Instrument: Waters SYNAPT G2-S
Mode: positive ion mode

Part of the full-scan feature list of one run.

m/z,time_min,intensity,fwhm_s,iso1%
785.507,14.94,2.2e3,60,-
721.504,15.00,8.6e3,21,-
797.511,15.00,7.3e3,47,-
553.249,15.00,7.2e3,16,-
448.187,15.00,6.9e3,16,-
789.611,15.00,6.0e3,60,-
547.241,15.00,5.7e3,26,-
410.232,15.00,5.1e3,16,-
840.529,15.00,5.1e3,65,-
515.309,15.00,5.0e3,16,-
307.108,15.00,4.8e3,21,-
675.514,15.00,4.1e3,44,-
126.022,15.00,4.1e3,30,-
739.462,15.00,4.0e3,65,-
321.146,15.00,3.5e3,30,-
840.515,15.00,3.2e3,39,-
729.561,15.00,3.1e3,25,-
770.520,15.00,3.0e3,39,-
745.592,15.00,3.0e3,74,-
813.476,15.00,3.0e3,39,-
801.506,15.00,2.8e3,39,-
263.236,15.00,2.3e3,16,-
577.515,15.00,2.2e3,44,-
691.497,15.00,2.2e3,77,-
245.226,15.00,2.1e3,39,-
453.354,15.00,1.9e3,60,-
580.534,15.00,1.6e3,25,-
782.472,15.08,6.1e3,23,32
800.443,15.08,3.6e3,14,-
551.500,15.08,3.6e3,63,-
712.604,15.08,3.5e3,93,-
698.588,15.08,3.3e3,39,57
799.441,15.08,2.5e3,44,-
523.469,15.08,1.4e3,30,-
802.482,15.15,6.4e3,17,54
573.485,15.15,6.3e3,17,-
736.484,15.15,6.0e3,21,-
808.493,15.15,5.1e3,35,-
719.528,15.15,3.5e3,35,-
684.573,15.15,2.3e3,56,-
824.464,15.15,2.3e3,34,-
740.637,15.15,2.1e3,21,-
754.471,15.15,1.9e3,30,-
840.572,15.23,7.4e3,56,39
844.601,15.23,6.8e3,46,-
578.414,15.23,6.0e3,44,-
579.531,15.23,4.1e3,99,-
649.510,15.23,2.6e3,35,-
745.537,15.23,2.3e3,42,-
689.528,15.23,2.0e3,26,-
258.279,15.23,1.5e3,68,-
772.510,15.29,5.0e3,30,-
733.535,15.29,4.6e3,51,-
773.579,15.29,3.3e3,42,-
789.552,15.29,3.1e3,30,-
124.087,15.29,2.9e3,77,-
846.606,15.29,2.8e3,51,-
785.521,15.29,2.7e3,51,-
717.507,15.29,2.7e3,37,-
599.498,15.38,9.3e3,47,53
746.565,15.38,7.1e3,26,69
230.247,15.38,6.5e3,120,-
797.543,15.38,5.8e3,39,-
457.269,15.38,5.5e3,21,-
780.504,15.38,2.7e3,72,62
815.522,15.38,2.5e3,26,-
826.487,15.38,1.8e3,26,-
785.450,15.44,8.0e3,39,54
499.152,15.44,7.3e3,30,-
834.508,15.44,6.7e3,34,-
655.312,15.44,6.3e3,21,-
772.581,15.44,5.6e3,51,33
770.475,15.44,3.6e3,21,-
387.287,15.44,3.0e3,60,-
462.266,15.44,2.1e3,25,-
781.487,15.44,1.9e3,35,-
465.234,15.50,7.4e3,16,-
485.201,15.50,6.5e3,12,-
733.252,15.50,5.9e3,25,-
587.293,15.50,5.8e3,21,-
669.296,15.50,5.6e3,12,-
463.219,15.50,4.9e3,16,-
848.523,15.50,4.2e3,26,-
443.251,15.50,4.1e3,17,-
807.499,15.50,4.0e3,17,-
811.535,15.50,3.9e3,39,-
845.608,15.50,3.1e3,56,-
619.466,15.50,2.9e3,44,54
271.240,15.50,2.8e3,17,-
726.496,15.50,2.3e3,21,-
629.307,15.50,2.0e3,21,-
840.485,15.50,1.9e3,25,-
647.498,15.50,1.9e3,35,-
317.062,15.58,7.9e3,21,-
155.010,15.58,7.4e3,25,-
701.555,15.58,6.8e3,17,-
525.372,15.58,6.7e3,17,-
562.324,15.58,6.3e3,21,-
441.238,15.58,5.7e3,25,-
503.202,15.58,4.8e3,17,-
508.410,15.58,4.8e3,17,-
719.460,15.58,4.7e3,17,-
464.384,15.58,4.3e3,17,-
335.073,15.58,4.3e3,21,-
118.086,15.58,4.3e3,17,-
837.541,15.58,4.1e3,51,-
561.280,15.58,3.6e3,21,-
638.273,15.58,3.1e3,17,-
579.291,15.58,2.8e3,21,-
429.318,15.58,2.8e3,17,-
651.531,15.58,2.8e3,16,-
627.289,15.58,2.6e3,17,-
126.022,15.58,2.6e3,17,-
534.290,15.58,2.5e3,21,-
573.300,15.58,2.0e3,17,-
240.232,15.58,1.9e3,77,-
203.179,15.58,1.6e3,21,-
389.304,15.58,1.6e3,17,-
103.956,15.58,1.6e3,81,-
497.340,15.58,1.5e3,17,-
106.050,15.64,8.2e3,17,-
393.238,15.64,6.3e3,17,-
568.263,15.64,5.5e3,17,-
421.269,15.64,5.4e3,21,-
723.538,15.64,5.2e3,21,-
784.505,15.64,4.6e3,25,-
449.265,15.73,6.8e3,17,-
827.575,15.87,9.3e3,21,-
770.375,15.93,7.8e3,16,-
827.534,15.93,7.7e3,16,-
763.370,15.93,7.3e3,16,-
827.795,15.93,7.2e3,16,-
792.389,15.93,6.9e3,16,-
827.444,15.93,6.5e3,21,-
770.470,15.93,6.4e3,16,-
793.215,15.93,6.2e3,17,-
763.498,15.93,6.1e3,16,-
826.145,15.93,6.0e3,21,-
770.185,15.93,5.9e3,24,125
839.550,15.93,5.4e3,29,-
800.433,15.93,4.5e3,21,-
826.587,15.93,3.7e3,55,-
770.419,16.00,8.3e3,21,-
826.964,16.00,8.2e3,21,-
808.597,16.00,8.2e3,16,87
809.098,16.00,7.6e3,12,-
792.428,16.00,6.7e3,16,-
792.503,16.00,6.4e3,26,-
792.678,16.00,6.3e3,16,-
839.250,16.00,5.9e3,29,-
826.880,16.00,5.8e3,24,-
838.544,16.00,5.3e3,30,-
799.521,16.00,4.7e3,26,-
843.729,16.00,4.5e3,26,-
735.313,16.00,3.6e3,24,-
838.656,16.08,5.1e3,17,-
141.958,16.08,4.9e3,26,-
230.890,16.14,6.9e3,34,-
258.886,16.14,2.9e3,29,-
217.859,16.22,3.1e3,24,-
190.933,16.22,2.8e3,25,-
301.074,16.22,2.3e3,48,-
295.837,16.28,2.5e3,23,-
240.883,16.28,1.8e3,15,-
201.886,16.28,1.0e3,28,-
392.815,16.36,1.2e3,64,-
546.352,16.36,9.7e2,20,-
308.870,16.36,7.8e2,48,-
480.274,16.36,7.7e2,17,-
151.922,16.36,5.5e2,33,-
395.793,16.42,5.0e2,48,-
269.912,16.42,4.3e2,28,-
518.320,16.48,1.8e3,28,-
279.863,16.48,1.6e3,28,-
317.853,16.48,9.7e2,15,-
234.863,16.48,8.2e2,36,-
285.881,16.48,8.0e2,48,-
414.268,16.48,6.8e2,112,-
363.820,16.48,6.2e2,35,-
355.804,16.48,5.0e2,44,-
278.831,16.48,4.5e2,20,-
586.309,16.48,3.7e2,31,-
534.293,16.48,3.1e2,25,-
412.763,16.56,1.1e3,36,-
402.809,16.56,9.0e2,59,-
324.831,16.56,8.8e2,28,-
408.786,16.56,8.3e2,36,-
419.777,16.56,6.6e2,56,-
318.860,16.56,5.4e2,43,-
282.904,16.56,5.1e2,67,-
391.813,16.56,5.0e2,56,-
353.833,16.56,4.9e2,36,-
302.078,16.56,4.2e2,31,-
520.332,16.56,3.9e2,21,-
417.780,16.56,3.1e2,87,-
307.860,16.61,3.0e3,61,-
301.846,16.61,8.1e2,76,-
429.238,16.61,6.1e2,61,-
357.809,16.61,6.0e2,28,-
340.839,16.61,5.5e2,44,-
412.795,16.61,4.9e2,64,-
331.843,16.61,4.7e2,63,-
297.837,16.61,4.2e2,80,-
375.813,16.61,3.9e2,56,-
313.881,16.61,3.7e2,16,-
413.792,16.61,3.5e2,36,-
349.793,16.61,2.1e2,36,-
439.763,16.61,2.1e2,44,-
348.887,16.69,7.9e2,40,-
385.805,16.69,6.5e2,33,-
330.848,16.69,5.5e2,76,-
387.805,16.69,4.9e2,31,-
457.768,16.69,4.4e2,51,-
425.791,16.69,3.8e2,25,-
323.836,16.69,3.7e2,36,-
475.774,16.69,3.7e2,33,-
469.796,16.69,3.4e2,48,-
408.853,16.69,3.4e2,61,-
489.737,16.69,2.7e2,56,-
451.758,16.69,2.7e2,33,-
546.739,16.69,2.4e2,33,-
568.341,16.69,2.2e2,25,-
394.815,16.69,2.0e2,28,-
402.805,16.75,8.1e2,59,-
418.774,16.75,6.7e2,67,-
373.812,16.75,6.3e2,31,-
311.837,16.75,5.7e2,48,-
470.795,16.75,4.2e2,72,-
341.834,16.75,4.2e2,41,-
337.860,16.75,4.1e2,145,-
405.849,16.75,3.2e2,108,-
501.760,16.75,3.1e2,101,-
411.790,16.75,2.8e2,95,-
435.792,16.75,2.3e2,25,-
519.331,16.75,2.3e2,25,-
480.745,16.75,2.3e2,28,-
315.850,16.75,2.1e2,33,-
394.791,16.83,6.0e2,56,-
411.756,16.83,5.9e2,59,-
507.748,16.83,3.7e2,64,-
474.775,16.83,2.7e2,44,-
441.764,16.83,2.6e2,25,-
512.755,16.83,2.1e2,39,-
334.825,16.88,6.4e2,48,-
664.167,16.88,5.0e2,156,-
267.875,16.88,4.4e2,64,-
424.788,16.88,4.4e2,137,-
479.741,16.88,4.1e2,23,-
371.830,16.88,3.9e2,44,41
370.051,16.88,3.6e2,48,-
367.803,16.88,2.7e2,35,-
553.749,16.88,2.3e2,59,-
382.801,16.88,2.1e2,23,-
393.801,16.88,1.8e2,43,-
307.865,16.94,1.1e3,48,-
334.821,16.94,8.8e2,48,-
396.795,16.94,7.7e2,56,-
395.797,16.94,4.2e2,52,-
409.819,16.94,4.0e2,31,-
544.334,16.94,4.0e2,39,-
546.345,16.94,3.8e2,48,-
464.744,16.94,3.7e2,36,-
386.840,16.94,3.1e2,48,-
469.757,16.94,3.0e2,33,-
444.767,16.94,1.9e2,20,-
317.851,17.02,1.6e3,33,-
367.830,17.02,1.2e3,76,-
309.865,17.02,4.8e2,48,-
437.815,17.02,3.6e2,36,-
379.789,17.02,3.2e2,112,-
464.775,17.02,3.1e2,44,-
480.748,17.02,3.1e2,39,-
314.878,17.02,2.4e2,36,-
456.783,17.02,1.8e2,24,-
407.820,17.08,8.4e2,87,-
370.837,17.08,4.6e2,56,-
397.800,17.08,4.5e2,56,-
425.796,17.08,3.8e2,100,-
447.810,17.08,3.6e2,109,-
484.116,17.08,2.7e2,59,-
393.822,17.08,2.6e2,64,-
456.759,17.08,2.5e2,36,-
447.773,17.08,2.2e2,31,-
333.866,17.08,2.0e2,41,-
379.822,17.16,6.4e2,52,-
412.767,17.16,5.2e2,39,-
363.862,17.16,4.3e2,36,-
329.851,17.16,3.6e2,24,-
434.781,17.16,3.5e2,39,-
385.810,17.16,2.8e2,21,-
354.869,17.16,2.8e2,36,-
362.823,17.16,2.4e2,31,-
457.801,17.16,2.3e2,56,-
501.731,17.16,1.6e2,24,-
345.855,17.21,4.9e2,64,-
613.156,17.21,3.5e2,75,-
381.820,17.21,3.3e2,67,-
404.800,17.21,2.3e2,67,-
323.831,17.21,2.3e2,41,-
402.777,17.21,2.1e2,28,-
397.831,17.29,2.8e2,51,-
484.754,17.29,2.7e2,31,-
299.833,17.29,1.6e2,36,-
398.828,17.29,1.5e2,31,-
475.812,17.29,1.5e2,36,-
429.242,17.35,3.1e2,80,-
399.830,17.35,3.0e2,28,-
352.827,17.35,2.3e2,35,-
507.776,17.35,1.9e2,41,-
473.833,17.35,1.4e2,28,-
339.833,17.41,9.0e2,205,-
329.844,17.41,8.7e2,115,-
492.776,17.41,4.2e2,60,-
461.769,17.41,3.1e2,56,-
477.776,17.41,2.9e2,33,-
385.840,17.49,1.1e3,52,-
401.803,17.49,5.1e2,52,-
428.036,17.49,4.8e2,67,-
334.818,17.49,4.7e2,36,-
347.849,17.49,4.6e2,100,-
468.760,17.49,2.9e2,43,-
467.819,17.49,2.3e2,36,-
349.818,17.49,2.0e2,21,-
350.891,17.54,4.2e2,108,-
309.869,17.54,4.0e2,111,-
464.081,17.54,2.9e2,75,-
269.873,17.54,2.7e2,51,-
359.831,17.54,2.6e2,48,-
340.830,17.54,2.1e2,28,-
386.812,17.54,1.8e2,64,-
399.800,17.62,8.9e2,95,-
430.911,17.62,3.8e2,125,-
527.157,17.62,3.4e2,85,-
386.836,17.62,3.0e2,44,-
325.835,17.62,2.5e2,36,-
415.777,17.62,2.1e2,51,-
369.837,17.68,5.6e2,51,-
401.798,17.68,3.2e2,132,-
479.752,17.68,3.0e2,28,-
505.805,17.68,2.7e2,48,-
354.870,17.68,2.3e2,31,-
316.869,17.68,2.2e2,33,-
400.799,17.68,2.0e2,41,-
542.321,17.68,1.9e2,44,-
480.780,17.68,1.8e2,48,-
452.783,17.68,1.5e2,36,-
412.789,17.76,2.9e2,53,-
135.003,17.76,2.6e2,56,-
295.843,17.76,2.6e2,56,-
380.825,17.76,2.5e2,39,-
401.772,17.76,2.1e2,28,-
426.791,17.76,1.8e2,41,-
318.860,17.81,4.5e2,52,-
269.908,17.81,4.1e2,128,-
363.857,17.81,2.9e2,56,-
408.821,17.81,2.9e2,36,-
387.832,17.81,2.1e2,36,-
270.903,17.81,1.9e2,49,-
335.849,17.81,1.6e2,31,-
552.754,17.87,4.0e2,114,-
340.835,17.87,3.9e2,31,-
413.787,17.87,2.7e2,39,-
442.761,17.87,2.5e2,44,-
460.807,17.87,2.2e2,31,-
218.868,17.87,2.1e2,23,-
424.896,17.87,2.0e2,51,-
352.829,17.87,1.9e2,20,-
266.916,17.87,1.8e2,16,-
547.729,17.87,1.7e2,39,-
416.803,17.87,1.4e2,28,-
473.761,17.87,1.4e2,45,-
369.832,17.95,1.0e3,186,33
399.794,17.95,7.1e2,41,-
340.842,17.95,3.8e2,23,-
279.869,17.95,3.7e2,33,-
263.871,17.95,3.3e2,52,-
319.852,17.95,2.8e2,44,-
405.843,17.95,2.0e2,49,-
362.927,18.01,5.5e2,31,-
289.861,18.01,4.0e2,28,-
412.761,18.01,3.5e2,53,-
475.809,18.01,2.7e2,20,-
411.762,18.01,2.6e2,39,-
386.800,18.01,2.5e2,53,-
317.820,18.01,2.3e2,86,-
403.798,18.01,2.2e2,29,-
302.820,18.01,2.0e2,92,-
439.813,18.08,2.7e2,48,-
332.849,18.08,1.8e2,28,-
463.816,18.08,1.7e2,39,-
496.342,18.14,2.5e2,65,-
319.858,18.14,2.5e2,20,-
468.748,18.14,1.5e2,24,-
469.790,18.22,4.6e2,37,-
347.819,18.22,3.6e2,45,-
373.810,18.22,2.4e2,42,-
461.774,18.28,3.7e2,30,-
381.821,18.28,3.3e2,41,-
309.853,18.28,3.1e2,80,-
370.051,18.28,3.0e2,57,-
